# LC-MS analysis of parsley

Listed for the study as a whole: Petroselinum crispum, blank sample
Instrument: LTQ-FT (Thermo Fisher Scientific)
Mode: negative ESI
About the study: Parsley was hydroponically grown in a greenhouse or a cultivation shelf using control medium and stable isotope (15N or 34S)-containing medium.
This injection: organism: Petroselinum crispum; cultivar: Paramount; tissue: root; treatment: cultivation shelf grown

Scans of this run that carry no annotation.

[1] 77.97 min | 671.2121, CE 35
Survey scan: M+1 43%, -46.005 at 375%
343.3492|33%
395.2470|30%
413.0474|17%
477.5131|24%
481.2274|16%
493.0620|17%
511.3586|15%
523.7219|19%
563.5834|22%
565.7940|34%
595.4310|19%
625.5487|43%
651.9850|23%
653.3696|100%

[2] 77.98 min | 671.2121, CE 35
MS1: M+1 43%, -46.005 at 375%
203.9866|23%
221.1692|19%
375.4474|30%
446.9731|34%
460.3987|24%
469.3090|41%
489.3762|34%
509.7800|34%
608.8529|33%
625.4706|100%
626.5224|99%
627.7018|63%
653.1821|40%
654.3759|80%

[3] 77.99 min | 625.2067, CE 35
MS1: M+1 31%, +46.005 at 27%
487.2681|28%
488.2986|100%
489.3331|23%

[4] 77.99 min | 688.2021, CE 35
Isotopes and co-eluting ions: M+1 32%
280.2483|20%
353.1804|21%
482.5126|19%
552.9674|32%
569.4005|29%
593.5938|29%
627.0746|29%
641.7595|100%
642.7516|31%
652.3704|33%
656.7178|26%
668.9208|31%
670.9051|21%
674.0207|20%

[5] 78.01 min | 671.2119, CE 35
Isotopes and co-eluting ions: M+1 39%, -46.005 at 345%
347.3663|31%
394.3091|29%
600.5241|49%
609.2095|93%
611.8973|33%
626.6166|36%
628.0558|55%
629.2092|43%
635.5508|65%
636.5439|55%
643.5317|27%
649.8531|100%
653.6083|65%
655.5240|41%

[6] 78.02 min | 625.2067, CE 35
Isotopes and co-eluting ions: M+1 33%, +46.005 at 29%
487.4384|42%
488.2476|100%
489.2649|18%

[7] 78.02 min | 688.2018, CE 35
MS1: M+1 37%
280.3269|67%
311.2163|30%
424.2861|21%
436.1422|33%
487.2396|21%
545.3016|19%
551.1230|46%
613.6070|100%
625.1183|44%
641.7769|37%
656.1307|41%
661.2740|35%
669.6937|23%
670.3725|21%

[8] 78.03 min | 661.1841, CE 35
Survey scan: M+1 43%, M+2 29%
487.2191|46%
625.1916|100%

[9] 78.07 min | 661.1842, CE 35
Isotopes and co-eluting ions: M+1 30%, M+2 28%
487.2998|50%
625.2615|100%

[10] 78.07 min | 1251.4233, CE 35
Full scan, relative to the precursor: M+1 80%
634.9822|22%
773.3372|18%
818.3127|40%
919.1079|18%
920.1476|59%
921.3179|24%
922.5354|11%
938.5112|25%
1086.4253|16%
1112.2642|100%
1113.4827|57%
1131.6101|11%
1181.7574|19%
1207.4060|12%

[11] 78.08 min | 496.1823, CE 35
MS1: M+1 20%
174.9854|100%
228.8706|5%
329.2993|42%
353.3700|5%
373.0744|53%
432.4518|4%
433.2238|10%
450.0667|5%
451.3702|4%
460.9178|6%
477.4520|14%

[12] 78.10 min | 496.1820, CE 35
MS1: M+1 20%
175.0302|100%
301.1119|5%
329.2878|50%
373.0020|63%
387.3018|4%
389.3736|4%
432.7278|11%
433.3425|10%
457.1146|6%
458.3245|4%
459.3137|7%
477.2182|5%

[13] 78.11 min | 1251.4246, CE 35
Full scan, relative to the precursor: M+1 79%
592.2220|42%
661.2134|39%
724.1829|42%
754.8414|90%
919.1609|39%
920.3182|99%
921.4543|46%
948.4673|35%
1054.5360|55%
1070.2135|36%
1111.4783|97%
1112.3905|100%
1113.4912|76%
1192.6436|48%

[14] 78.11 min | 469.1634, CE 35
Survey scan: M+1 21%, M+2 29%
175.0473|100%
329.2662|29%
372.9253|41%
433.0836|12%

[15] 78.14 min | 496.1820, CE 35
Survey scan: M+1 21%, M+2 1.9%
168.9900|6%
174.9749|100%
329.1510|35%
341.2183|8%
372.9268|56%
432.3782|8%
433.1834|17%
458.1229|4%

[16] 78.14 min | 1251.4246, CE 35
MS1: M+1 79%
610.2626|29%
662.4771|62%
755.2700|26%
800.0337|14%
876.0647|19%
919.2762|16%
920.4192|53%
921.2339|100%
936.2452|21%
1059.3894|15%
1068.9095|24%
1112.5374|59%
1113.4614|61%
1218.4429|31%

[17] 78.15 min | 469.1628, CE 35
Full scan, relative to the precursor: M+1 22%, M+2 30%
175.0513|100%
329.2705|28%
372.9801|42%
387.2816|4%
433.1856|14%

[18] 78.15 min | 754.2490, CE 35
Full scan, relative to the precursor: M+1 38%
487.3267|64%
625.1806|100%

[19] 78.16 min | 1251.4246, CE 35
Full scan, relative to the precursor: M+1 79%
662.2004|29%
735.5035|18%
773.3776|30%
920.3049|18%
922.4124|100%
938.6191|28%
978.0875|18%
1083.9558|17%
1085.4519|53%
1113.7126|77%
1173.4624|51%
1182.7773|23%
1191.0308|47%
1222.5332|22%

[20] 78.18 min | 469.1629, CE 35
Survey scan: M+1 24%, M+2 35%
175.0434|100%
329.2685|41%
373.2309|31%
387.2550|4%
433.1007|13%

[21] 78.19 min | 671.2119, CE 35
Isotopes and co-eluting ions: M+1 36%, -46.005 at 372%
226.9867|98%
317.2131|65%
373.1640|67%
477.4636|73%
507.8942|41%
568.3773|43%
570.4430|55%
585.3218|24%
594.7661|42%
608.9863|34%
614.7567|24%
628.0618|32%
650.7943|100%
656.4099|43%

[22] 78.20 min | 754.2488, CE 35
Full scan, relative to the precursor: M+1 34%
487.3668|68%
625.2118|100%
736.0510|6%

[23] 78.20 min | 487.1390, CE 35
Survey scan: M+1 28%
353.1794|35%
367.1406|100%
472.1810|12%

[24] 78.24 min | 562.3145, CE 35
269.0886|40%
431.1678|9%
502.3887|100%

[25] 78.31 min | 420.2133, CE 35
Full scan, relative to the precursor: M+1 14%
166.1713|19%
174.8098|25%
233.2920|48%
256.3135|28%
300.3739|75%
338.1402|67%
340.2327|43%
373.1849|54%
374.1664|88%
375.8131|100%
376.4615|62%
384.1529|34%
404.2308|31%
405.2274|93%

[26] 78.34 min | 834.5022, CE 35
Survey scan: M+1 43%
297.0952|28%
431.5266|18%
453.2963|23%
503.2590|36%
620.9009|26%
651.3073|20%
658.0922|20%
696.0962|21%
746.5315|38%
771.1496|20%
788.5731|88%
790.5762|100%
815.7735|33%
816.7835|25%

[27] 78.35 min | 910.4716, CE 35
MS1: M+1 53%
279.2027|27%
476.2892|100%

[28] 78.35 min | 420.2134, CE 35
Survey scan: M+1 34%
238.1189|11%
248.1186|11%
293.2859|11%
330.1201|45%
336.3914|44%
370.4072|17%
373.8835|26%
376.2884|100%
383.9242|14%
387.2900|11%
388.4204|50%
393.4748|19%
401.3882|13%
402.3083|76%

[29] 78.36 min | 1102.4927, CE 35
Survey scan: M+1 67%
640.0416|54%
652.0192|36%
762.6642|26%
938.6251|52%
951.8361|100%
964.2070|77%
973.3647|17%
1006.2533|34%
1012.2031|30%
1025.6917|37%
1032.7097|61%
1033.9678|42%
1042.1838|15%
1085.1729|15%

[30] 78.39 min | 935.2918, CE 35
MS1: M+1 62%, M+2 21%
415.3447|5%
459.1830|14%
487.1638|5%
579.3381|33%
607.2429|8%
623.3268|32%
651.0856|10%
677.2307|11%
743.2318|17%
771.2427|100%
787.3086|52%
797.2986|11%
815.1844|84%

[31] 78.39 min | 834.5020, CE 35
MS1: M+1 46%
313.3216|23%
349.4083|37%
476.5513|22%
491.1277|48%
504.3349|69%
510.5822|21%
534.1805|15%
627.6741|47%
672.1188|20%
676.3328|75%
677.5739|16%
788.2043|38%
790.3953|100%
816.2750|43%

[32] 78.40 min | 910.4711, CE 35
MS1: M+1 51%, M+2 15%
279.2525|20%
476.3487|100%

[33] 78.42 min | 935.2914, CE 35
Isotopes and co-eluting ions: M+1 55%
415.2408|6%
459.1882|15%
487.1152|5%
579.2469|34%
607.3483|9%
623.3541|30%
651.1805|14%
677.3497|9%
743.3032|18%
771.2578|100%
787.2505|60%
797.2241|7%
815.1711|75%

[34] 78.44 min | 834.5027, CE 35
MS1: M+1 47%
309.8903|25%
466.5555|53%
476.3984|100%
477.5023|49%
493.9500|25%
637.5579|38%
652.2358|85%
673.0610|63%
696.3602|64%
719.5191|34%
772.3329|29%
790.0302|79%
790.6965|52%
816.5741|41%

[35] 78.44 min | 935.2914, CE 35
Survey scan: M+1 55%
459.2130|18%
579.2810|36%
580.3201|17%
623.2640|33%
624.3558|21%
651.1445|17%
743.2946|17%
744.2781|17%
771.2944|100%
772.3511|83%
787.3018|51%
788.3892|50%
815.1535|76%
816.1686|61%

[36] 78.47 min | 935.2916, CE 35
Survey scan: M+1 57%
415.2862|8%
459.1439|15%
487.1589|5%
579.3360|34%
607.2693|9%
623.2635|31%
651.2525|13%
677.2603|10%
743.3424|17%
771.2491|100%
787.3243|58%
797.3298|11%
815.1434|74%

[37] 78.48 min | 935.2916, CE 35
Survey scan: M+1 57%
459.1365|19%
579.2640|30%
580.3163|29%
623.2477|31%
624.2343|31%
743.2802|14%
744.2645|28%
771.2310|76%
772.3105|100%
787.2973|45%
788.3793|63%
798.3085|14%
815.2130|66%
816.2549|89%

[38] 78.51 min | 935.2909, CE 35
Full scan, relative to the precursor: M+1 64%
459.1940|17%
579.2670|29%
580.3615|28%
623.2012|25%
624.3276|24%
743.3009|14%
744.2770|13%
771.2896|71%
772.2805|100%
787.3124|42%
788.3015|58%
798.3032|10%
815.2567|64%
816.3342|62%

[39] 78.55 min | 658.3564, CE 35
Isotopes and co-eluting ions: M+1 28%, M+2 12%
254.2667|8%
303.2888|13%
318.3376|15%
360.9991|8%
393.1746|26%
400.2460|21%
496.3912|27%
529.4152|28%
537.4503|100%
597.3837|20%
612.4257|68%
614.3159|18%
622.2562|25%
640.2250|50%

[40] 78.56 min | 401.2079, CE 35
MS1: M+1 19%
165.1649|12%
186.0271|6%
192.1534|5%
203.2091|21%
229.2169|5%
234.2731|4%
245.1681|5%
246.1426|5%
254.1856|5%
271.1700|16%
272.2873|22%
314.2643|13%
357.3039|100%
383.2867|5%

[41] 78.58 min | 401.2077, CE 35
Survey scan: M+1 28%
165.1046|14%
186.1145|4%
189.1980|5%
192.1506|6%
203.2004|22%
245.1501|5%
246.1182|6%
254.1589|6%
255.2671|5%
271.2006|14%
272.2201|25%
314.3367|12%
357.2709|100%
383.3252|5%

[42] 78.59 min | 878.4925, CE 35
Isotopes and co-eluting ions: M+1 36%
323.2950|32%
379.4108|35%
450.3362|29%
480.1364|31%
493.5066|50%
546.5047|27%
597.3315|27%
665.5038|37%
681.0971|24%
702.5580|36%
809.9816|100%
843.1558|24%
860.0685|51%
863.6655|46%

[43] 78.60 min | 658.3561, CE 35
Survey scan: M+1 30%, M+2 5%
337.1864|35%
374.1893|34%
430.2169|38%
472.8762|47%
476.2341|45%
504.5361|42%
518.5809|51%
529.1072|85%
531.3559|80%
551.1948|27%
570.2286|29%
611.8973|53%
612.6922|33%
640.5308|100%

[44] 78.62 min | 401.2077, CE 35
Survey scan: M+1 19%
165.1208|13%
189.2331|5%
192.0243|6%
203.2002|22%
229.2319|4%
234.2481|6%
246.1558|6%
254.1880|5%
255.1695|6%
271.1691|16%
272.1827|26%
314.2726|12%
357.3931|100%
383.1589|5%

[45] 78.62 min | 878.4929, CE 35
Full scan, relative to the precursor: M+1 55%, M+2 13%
272.3318|43%
536.3742|41%
684.0803|33%
700.2864|34%
702.5057|50%
756.9556|46%
768.8502|57%
778.3060|33%
808.8669|57%
814.0870|39%
819.6606|38%
826.1821|38%
831.4348|59%
859.9034|100%

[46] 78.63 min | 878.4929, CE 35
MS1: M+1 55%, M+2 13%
351.3370|31%
447.2155|38%
476.2775|100%
477.1224|28%
548.3219|27%
591.6201|23%
704.0089|23%
789.2379|53%
796.5772|57%
832.8511|22%
833.4922|30%
835.5837|25%
843.3691|44%
861.7393|85%

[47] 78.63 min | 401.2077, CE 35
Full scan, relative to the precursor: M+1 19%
165.0966|14%
189.1170|6%
192.0783|7%
193.0594|7%
203.1407|26%
204.2239|8%
246.1963|7%
255.2178|8%
271.1465|13%
272.2093|31%
273.2064|15%
314.2379|12%
357.2862|100%
358.2834|67%

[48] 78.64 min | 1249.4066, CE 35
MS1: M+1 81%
771.4041|6%
799.3092|6%
817.2352|7%
935.2954|12%
937.2960|67%
947.2000|4%
965.4279|8%
991.3574|10%
1057.4067|6%
1083.4475|6%
1085.2551|26%
1110.4508|5%
1111.4362|49%
1129.2267|100%

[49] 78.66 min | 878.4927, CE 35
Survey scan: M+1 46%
255.2365|21%
420.4017|11%
476.2999|100%
535.1461|13%
630.6945|10%
702.5678|42%
729.1389|17%
815.4578|13%
826.5275|9%
843.4827|11%
844.9010|11%
856.3322|25%
860.0831|9%
860.7414|13%

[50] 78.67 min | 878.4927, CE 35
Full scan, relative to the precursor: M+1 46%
279.0977|91%
357.3185|58%
476.3637|45%
477.4090|41%
527.4689|53%
544.9874|37%
702.5742|100%
713.0113|65%
728.8284|37%
797.1357|39%
833.6829|37%
835.0692|55%
857.0874|51%
861.2772|45%

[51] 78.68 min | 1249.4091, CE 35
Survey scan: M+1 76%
771.2626|5%
919.3563|6%
935.2566|4%
937.3789|70%
947.3300|5%
965.2047|9%
991.1189|6%
1057.3284|5%
1085.1870|20%
1110.7494|7%
1111.4695|34%
1129.2809|100%

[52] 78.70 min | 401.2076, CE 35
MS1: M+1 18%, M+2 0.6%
165.1070|13%
192.0991|6%
193.1020|5%
203.1683|21%
234.2805|5%
245.1600|5%
246.1832|6%
255.1774|7%
271.2001|14%
272.2216|25%
273.2007|6%
314.2914|11%
357.2785|100%
358.2995|29%

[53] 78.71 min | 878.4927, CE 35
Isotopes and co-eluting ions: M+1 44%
271.1053|33%
306.2206|31%
476.3965|55%
477.2012|32%
486.9781|41%
528.3113|31%
531.2405|48%
567.3311|53%
635.5400|33%
677.8795|31%
776.9807|36%
835.5516|67%
843.4501|29%
861.1089|100%

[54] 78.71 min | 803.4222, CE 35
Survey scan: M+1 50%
357.2823|25%
401.1031|100%
401.7379|27%
420.1820|24%
495.2519|30%
664.2847|22%
715.7245|38%
742.7273|24%
757.3540|23%
759.6673|44%
780.6544|24%
781.7759|31%
784.8072|34%
785.4377|22%

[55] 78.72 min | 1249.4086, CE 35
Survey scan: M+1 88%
799.2069|5%
919.3489|6%
935.2843|9%
936.4774|5%
937.4050|61%
947.0912|8%
965.2216|7%
991.3418|9%
1057.4001|5%
1083.3701|6%
1085.3198|22%
1110.7937|16%
1111.4688|45%
1129.3063|100%

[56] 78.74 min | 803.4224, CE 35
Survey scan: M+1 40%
294.0030|17%
306.1946|13%
357.3989|16%
401.3570|100%
563.2855|20%
601.3490|15%
609.4634|12%
625.6339|36%
665.3187|42%
683.5192|29%
743.6095|16%
756.6782|25%
759.7202|14%
785.1037|45%

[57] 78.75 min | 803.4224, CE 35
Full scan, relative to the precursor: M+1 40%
367.4301|13%
401.2808|74%
402.1392|31%
405.9938|16%
492.3395|12%
579.4401|17%
665.8333|19%
666.4810|16%
704.1740|9%
757.7575|16%
758.4020|100%
767.1015|20%
768.1595|10%
785.6822|13%

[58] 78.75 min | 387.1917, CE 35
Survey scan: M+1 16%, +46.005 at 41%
113.9163|9%
203.1205|13%
271.2391|7%
272.2337|100%
300.1994|6%
341.1940|29%
343.3114|95%
369.3785|8%
371.4217|6%

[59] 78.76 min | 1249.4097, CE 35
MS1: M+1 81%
920.3258|11%
935.3452|20%
936.5973|16%
937.4277|63%
938.4567|44%
965.2719|8%
991.2603|15%
1057.3708|10%
1085.3867|14%
1086.3008|18%
1111.3737|86%
1112.4042|52%
1129.2208|100%
1130.3057|72%

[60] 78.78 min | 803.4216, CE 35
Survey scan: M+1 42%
327.3300|25%
401.2017|100%
443.7657|51%
471.3738|30%
643.6380|26%
665.2580|70%
671.4992|63%
683.3935|85%
715.6827|25%
723.4880|43%
757.6027|28%
758.5037|30%
759.2792|29%
785.0662|27%

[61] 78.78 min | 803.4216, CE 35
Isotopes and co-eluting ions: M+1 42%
401.3025|100%
402.3491|27%
460.3622|15%
475.3990|13%
491.0729|12%
505.3254|30%
665.9590|14%
666.7505|12%
740.6967|11%
758.4795|24%
760.4951|14%
767.4752|19%
777.2371|13%
786.2902|18%

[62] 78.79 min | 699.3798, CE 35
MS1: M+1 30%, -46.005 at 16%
397.1816|7%
652.6843|9%
653.3454|100%

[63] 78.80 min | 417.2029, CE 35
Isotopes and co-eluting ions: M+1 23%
205.0396|7%
221.1234|12%
272.2531|35%
290.2943|4%
373.3138|100%
385.3349|8%
399.3505|5%

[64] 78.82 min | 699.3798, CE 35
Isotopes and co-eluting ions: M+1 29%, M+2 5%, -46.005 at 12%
397.2856|5%
653.2104|100%

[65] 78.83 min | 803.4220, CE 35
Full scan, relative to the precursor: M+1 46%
273.0862|27%
401.3400|47%
402.1641|16%
489.5106|8%
491.0262|13%
492.3041|13%
519.9800|7%
554.4282|8%
612.3300|15%
712.4653|10%
740.2394|8%
743.6275|13%
758.4695|100%
760.3328|49%

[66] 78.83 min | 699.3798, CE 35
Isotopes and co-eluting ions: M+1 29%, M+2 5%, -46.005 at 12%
397.1579|16%
398.2254|8%
556.3546|4%
602.3871|4%
619.8113|7%
637.3992|8%
639.0168|5%
653.8248|59%
654.4940|100%

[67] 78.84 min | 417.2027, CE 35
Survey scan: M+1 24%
205.0370|8%
221.1523|12%
272.2123|35%
290.2579|6%
373.2744|100%
385.1731|9%
399.3684|6%

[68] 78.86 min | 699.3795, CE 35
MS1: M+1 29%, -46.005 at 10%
397.2119|6%
653.2165|100%

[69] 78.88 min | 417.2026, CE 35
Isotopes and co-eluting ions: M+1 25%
205.0983|8%
221.1189|9%
272.2648|33%
290.1686|4%
355.2773|4%
373.2444|100%
385.3858|10%
399.4311|5%

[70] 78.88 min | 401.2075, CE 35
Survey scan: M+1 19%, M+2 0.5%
165.0544|13%
166.1492|12%
194.1039|10%
204.1711|19%
205.2365|8%
256.2969|9%
273.2383|29%
274.2156|21%
315.2643|13%
316.2704|13%
357.2686|40%
358.2816|85%
359.2992|100%
385.1795|11%

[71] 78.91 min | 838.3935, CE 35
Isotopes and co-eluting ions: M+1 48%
254.1415|15%
272.0798|100%
306.1803|8%
473.3977|4%
565.3887|59%
675.7645|5%
709.2805|5%
743.5024|9%
761.4301|7%
779.3298|4%

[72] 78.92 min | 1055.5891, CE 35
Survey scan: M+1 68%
487.4403|40%
504.3083|26%
538.2992|70%
565.8800|20%
653.0361|24%
691.5112|19%
727.4294|17%
729.4713|25%
745.5147|57%
752.8009|33%
797.0188|100%
877.5674|100%
954.9275|28%
1037.2935|56%

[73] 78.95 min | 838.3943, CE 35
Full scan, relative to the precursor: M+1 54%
253.9887|9%
272.0887|100%
306.2880|13%
402.1776|5%
452.1880|7%
565.4579|84%
719.5108|6%
722.7197|6%
747.9773|11%
791.7227|6%
792.7493|6%
819.5248|12%
820.5538|5%

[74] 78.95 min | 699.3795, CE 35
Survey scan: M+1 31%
415.4486|7%
621.4013|8%
639.4421|7%
653.4194|11%
655.3056|100%
683.3976|6%

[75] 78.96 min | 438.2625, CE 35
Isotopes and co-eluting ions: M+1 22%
241.2779|100%

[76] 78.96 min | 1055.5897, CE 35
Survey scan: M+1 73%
403.1872|18%
423.1484|100%
487.3570|39%
519.9858|21%
538.1573|42%
539.3213|44%
560.1385|25%
645.4003|22%
797.4771|45%
859.6318|20%
877.3464|32%
887.6664|45%
892.1736|19%
1011.6541|44%

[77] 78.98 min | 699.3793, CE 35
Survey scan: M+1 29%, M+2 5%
397.3902|5%
621.3312|5%
653.3412|5%
654.7010|39%
655.4897|100%
682.9577|6%

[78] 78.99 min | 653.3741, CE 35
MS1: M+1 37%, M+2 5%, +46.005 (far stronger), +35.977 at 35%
235.0854|6%
305.2224|5%
397.2430|100%
415.3051|38%

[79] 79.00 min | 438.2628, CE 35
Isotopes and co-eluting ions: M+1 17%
241.1901|100%

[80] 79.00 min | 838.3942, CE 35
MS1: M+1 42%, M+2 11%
254.0802|11%
272.1530|100%
434.1949|8%
565.4555|79%
568.6846|4%
677.4506|4%
709.0519|17%
742.8979|6%
820.0518|6%

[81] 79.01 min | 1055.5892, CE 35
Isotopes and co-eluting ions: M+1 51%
520.2562|17%
539.1044|66%
734.2168|43%
797.5098|42%
817.1462|39%
859.3473|31%
875.6810|19%
877.5546|100%
889.3787|23%
905.2074|33%
906.1310|39%
995.0361|81%
1011.1160|60%
1037.1490|19%

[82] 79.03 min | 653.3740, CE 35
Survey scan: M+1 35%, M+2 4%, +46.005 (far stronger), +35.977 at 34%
235.1486|7%
287.0682|6%
305.2188|5%
397.2336|100%
415.3069|31%

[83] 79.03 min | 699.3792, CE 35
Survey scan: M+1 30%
397.1592|4%
398.3110|4%
399.2644|6%
629.0994|5%
653.2291|6%
654.7291|41%
655.4586|100%
683.1940|5%

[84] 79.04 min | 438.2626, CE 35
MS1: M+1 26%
241.2036|100%

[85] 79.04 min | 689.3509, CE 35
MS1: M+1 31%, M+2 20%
397.2639|100%
402.9752|5%
415.3574|26%
422.4725|5%
613.1945|8%
643.0386|10%
645.5645|7%
653.2812|46%
667.6412|6%
670.6425|10%
671.4556|16%
672.3718|9%

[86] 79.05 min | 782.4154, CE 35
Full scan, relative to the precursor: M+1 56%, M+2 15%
397.2066|66%
452.1358|90%
466.3770|54%
547.8860|26%
614.4113|13%
650.9949|20%
653.4718|97%
668.3908|16%
674.3691|73%
697.9995|35%
736.4337|56%
738.5095|100%
744.6422|54%
746.2595|13%

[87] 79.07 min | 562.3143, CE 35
269.1283|40%
431.3221|9%
502.3864|100%
516.1535|5%

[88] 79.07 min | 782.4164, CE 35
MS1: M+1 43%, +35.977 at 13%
330.8879|16%
395.0682|21%
452.4083|39%
470.7910|41%
566.5430|31%
652.4219|25%
653.3593|78%
661.5468|22%
713.3860|23%
736.3504|23%
738.4618|34%
746.7733|100%
763.5886|27%
764.7469|79%

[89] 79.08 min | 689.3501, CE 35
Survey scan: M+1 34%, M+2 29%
305.1092|10%
311.0828|5%
387.3397|5%
397.2118|100%
415.3898|26%
489.1968|9%
581.1494|8%
617.6616|5%
621.6147|11%
625.0807|12%
630.7086|7%
643.2405|8%
653.4304|37%
666.8896|21%

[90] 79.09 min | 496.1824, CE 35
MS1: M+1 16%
174.9676|100%
403.3922|22%
404.1552|19%
419.4299|32%
423.1786|20%
427.6925|30%
432.4865|20%
433.3555|34%
450.1790|19%
453.2162|20%
458.3666|62%
467.9879|24%
477.5542|34%
480.1708|42%

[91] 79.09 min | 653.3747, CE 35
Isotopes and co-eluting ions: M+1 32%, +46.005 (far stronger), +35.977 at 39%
227.2143|9%
235.0103|14%
287.1415|7%
305.1750|12%
397.1586|100%
398.2547|97%
415.1407|30%
416.2536|37%
447.3413|6%
582.3556|5%
589.8165|6%
608.2684|13%
627.0896|6%
636.2671|5%
